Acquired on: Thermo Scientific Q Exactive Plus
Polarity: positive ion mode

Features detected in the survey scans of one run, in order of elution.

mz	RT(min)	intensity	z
557.413	14.32	1.4e6	2
463.823	14.32	8.7e5	2
97.425	14.32	4.9e5	-
561.397	14.33	2.7e6	1
461.345	14.33	2.7e6	2
492.363	14.33	2.4e6	2
228.232	14.33	1.8e6	-
128.143	14.33	7.6e5	-
452.832	14.33	6.9e5	2
564.403	14.33	5.3e5	2
342.300	14.33	5.2e5	-
471.329	14.35	4.3e6	1
438.342	14.35	2.8e6	1
495.389	14.35	1.3e6	-
579.927	14.35	8.6e5	-
734.467	14.35	6.0e5	-
543.721	14.35	5.1e5	3
470.350	14.36	3.7e6	2
570.421	14.36	3.4e6	1
341.266	14.37	3.7e6	1
451.363	14.37	2.8e6	-
496.420	14.37	9.3e5	-
470.311	14.37	6.6e5	-
591.317	14.39	2.6e6	-
746.561	14.39	2.6e6	1
535.399	14.39	1.5e6	2
878.637	14.39	1.2e6	1
498.363	14.39	1.0e6	2
690.441	14.39	8.5e5	-
450.815	14.39	7.8e5	-
450.379	14.39	7.8e5	-
542.389	14.39	6.5e5	2
439.824	14.39	5.6e5	-
475.266	14.39	5.0e5	-
876.624	14.40	2.5e6	1
129.987	14.40	9.0e5	-
356.316	14.40	8.2e5	-
394.316	14.40	7.8e5	-
285.242	14.40	7.1e5	-
520.376	14.40	6.0e5	2
672.488	14.40	4.7e5	1
702.535	14.41	4.3e6	1
834.614	14.41	2.1e6	1
426.324	14.41	1.6e6	2
646.415	14.41	1.2e6	1
428.802	14.41	9.4e5	-
242.248	14.41	5.6e5	-
417.811	14.41	5.4e5	-
438.816	14.41	5.1e5	2
538.518	14.41	5.0e5	-
383.276	14.43	1.6e6	-
487.324	14.43	1.1e6	-
802.551	14.43	6.2e5	1
602.389	14.44	1.3e6	1
790.587	14.45	2.8e6	1
405.345	14.45	9.2e5	1
447.329	14.45	5.7e5	2
513.387	14.47	1.2e6	2
297.240	14.47	1.2e6	1
395.363	14.47	8.7e5	1
443.298	14.47	8.3e5	1
334.295	14.48	1.7e6	-
558.363	14.48	1.4e6	1
275.258	14.48	1.1e6	-
420.214	14.48	6.4e5	-
751.517	14.48	6.1e5	1
563.318	14.48	4.8e5	-
613.299	14.49	3.4e6	1
591.317	14.49	3.3e6	1
656.493	14.49	4.7e5	-
394.316	14.51	2.4e6	1
707.491	14.51	1.5e6	1
452.358	14.51	9.5e5	1
590.309	14.51	8.5e5	-
354.300	14.51	7.2e5	1
484.472	14.51	6.2e5	1
427.303	14.51	6.0e5	-
399.271	14.51	5.8e5	-
540.410	14.52	1.2e6	1
674.487	14.52	5.0e5	2
612.467	14.53	1.0e6	1
514.337	14.53	9.3e5	1
519.292	14.53	9.3e5	-
470.350	14.53	5.5e5	2
663.464	14.55	2.1e6	1
846.577	14.55	1.1e6	1
263.237	14.55	1.1e6	-
496.384	14.55	1.0e6	-
350.290	14.55	7.5e5	-
348.287	14.55	7.1e5	-
520.376	14.55	6.0e5	2
700.520	14.56	9.9e5	1
628.462	14.56	7.0e5	1
448.337	14.56	6.9e5	2
652.473	14.56	5.5e5	2
619.438	14.57	1.8e6	1
482.860	14.57	1.4e6	2
493.851	14.57	1.2e6	2
314.305	14.57	5.8e5	-
531.273	14.59	2.5e6	1
